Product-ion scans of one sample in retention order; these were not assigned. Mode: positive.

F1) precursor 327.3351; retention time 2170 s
• 95.085 → 4
• 98.984 → 100
• 109.100 → 5
• 112.954 → 3
• 143.175 → 3
• 147.117 → 3
• 153.069 → 22
• 164.920 → 11
• 174.992 → 11
• 208.108 → 3
• 210.050 → 3
• 215.023 → 4
• 215.070 → 4
• 228.094 → 3
• 229.099 → 9
• 233.035 → 37
• 246.061 → 3
• 251.046 → 15
• 266.985 → 6
• 294.694 → 3

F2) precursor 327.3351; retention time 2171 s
• 133.120 → 5
• 135.095 → 2
• 159.099 → 3
• 174.945 → 7
• 180.989 → 5
• 183.023 → 3
• 207.090 → 3
• 213.039 → 3
• 221.098 → 3
• 227.068 → 2
• 235.144 → 2
• 244.869 → 6
• 246.841 → 3
• 250.910 → 100
• 253.189 → 14
• 255.101 → 4
• 263.224 → 2
• 267.078 → 9
• 268.338 → 6
• 271.197 → 5
• 281.278 → 13
• 282.133 → 6
• 284.987 → 4
• 294.911 → 5
• 309.347 → 21
• 310.225 → 5

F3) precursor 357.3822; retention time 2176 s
• 113.030 → 4
• 115.014 → 40
• 133.009 → 16
• 137.117 → 3
• 227.143 → 16
• 245.160 → 100
• 267.286 → 3
• 271.776 → 3
• 273.040 → 5
• 285.133 → 7
• 287.214 → 4
• 289.226 → 2
• 297.195 → 3
• 312.340 → 8
• 339.250 → 8
• 340.187 → 3

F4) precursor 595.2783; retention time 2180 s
• 239.218 → 31
• 282.318 → 8
• 283.327 → 7
• 297.213 → 2
• 311.193 → 3
• 312.329 → 4
• 313.320 → 9
• 322.013 → 20
• 363.215 → 3
• 371.108 → 4
• 399.256 → 3
• 433.366 → 3
• 509.186 → 5
• 523.565 → 14
• 524.297 → 3
• 531.237 → 7
• 535.344 → 2
• 537.065 → 5
• 539.123 → 28
• 540.126 → 3
• 548.762 → 3
• 549.607 → 9
• 559.480 → 3
• 560.652 → 3
• 576.506 → 12
• 577.596 → 26
• 578.321 → 100
• 585.851 → 2

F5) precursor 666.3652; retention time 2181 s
• 215.142 → 3
• 223.051 → 4
• 271.205 → 7
• 279.114 → 9
• 335.176 → 10
• 433.153 → 6
• 453.121 → 8
• 509.184 → 39
• 565.246 → 12
• 621.309 → 100

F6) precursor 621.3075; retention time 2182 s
• 215.043 → 4
• 241.134 → 8
• 271.161 → 12
• 279.048 → 5
• 335.108 → 19
• 433.151 → 11
• 453.091 → 4
• 509.171 → 33
• 565.230 → 100
• 621.304 → 58

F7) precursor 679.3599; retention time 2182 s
• 265.129 → 14
• 285.131 → 16
• 289.229 → 20
• 341.243 → 17
• 348.379 → 11
• 368.007 → 20
• 372.133 → 12
• 435.443 → 21
• 461.442 → 15
• 479.266 → 18
• 555.490 → 17
• 561.696 → 11
• 593.054 → 16
• 594.432 → 15
• 601.452 → 29
• 603.720 → 14
• 615.887 → 16
• 618.558 → 25
• 621.442 → 41
• 622.392 → 17
• 623.007 → 13
• 631.661 → 11
• 635.063 → 16
• 643.878 → 12
• 648.649 → 19
• 660.895 → 30
• 661.647 → 100
• 662.419 → 39

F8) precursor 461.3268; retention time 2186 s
• 170.167 → 3
• 179.077 → 2
• 206.085 → 5
• 208.048 → 10
• 220.099 → 2
• 266.303 → 3
• 322.311 → 35
• 360.236 → 8
• 378.246 → 27
• 408.381 → 3
• 443.351 → 75
• 444.306 → 100
• 445.273 → 9

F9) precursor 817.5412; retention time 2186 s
• 119.162 → 4
• 142.025 → 4
• 148.044 → 4
• 163.111 → 20
• 168.187 → 3
• 184.073 → 61
• 185.077 → 7
• 219.173 → 100
• 241.743 → 4
• 256.324 → 4
• 260.163 → 4
• 276.935 → 3
• 313.120 → 4
• 341.303 → 5
• 350.964 → 3
• 378.251 → 4
• 381.430 → 3
• 384.013 → 4
• 455.681 → 3
• 797.419 → 5

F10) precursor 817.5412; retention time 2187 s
• 183.960 → 8
• 219.217 → 7
• 397.376 → 3
• 457.128 → 3
• 466.289 → 2
• 521.392 → 2
• 549.436 → 3
• 575.352 → 7
• 576.261 → 76
• 620.399 → 2
• 621.449 → 4
• 632.231 → 100
• 640.637 → 5
• 651.486 → 3
• 687.469 → 4
• 688.402 → 20
• 693.296 → 2
• 699.601 → 3
• 729.880 → 4
• 740.774 → 4
• 743.891 → 3
• 753.456 → 3
• 756.699 → 7
• 758.646 → 3
• 774.591 → 9
• 775.849 → 2
• 799.659 → 28
• 800.339 → 3

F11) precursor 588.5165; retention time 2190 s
• 453.338 → 5
• 525.427 → 100
• 543.437 → 50
• 544.140 → 4

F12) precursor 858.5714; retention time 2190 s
• 91.054 → 4
• 93.070 → 3
• 95.085 → 6
• 104.108 → 3
• 105.070 → 4
• 109.100 → 4
• 110.021 → 12
• 117.070 → 3
• 119.085 → 4
• 120.966 → 48
• 124.999 → 6
• 131.085 → 4
• 184.073 → 77
• 207.997 → 100
• 259.891 → 3
• 320.225 → 2
• 465.236 → 3
• 487.215 → 5
• 560.821 → 2
• 569.216 → 2
• 573.910 → 2
• 651.526 → 5
• 661.035 → 2
• 673.516 → 13
• 696.985 → 3
• 698.797 → 2
• 771.482 → 5
• 803.443 → 2

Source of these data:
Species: Mus musculus
MS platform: LTQ Orbitrap Velos
Extract: MPLEx chloroform/methanol, lipid phase
Material: brain cortex
Method: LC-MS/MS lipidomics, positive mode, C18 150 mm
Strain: C57BL/6J
Treatment: wild-type West Nile virus
Time: 6 days
Study: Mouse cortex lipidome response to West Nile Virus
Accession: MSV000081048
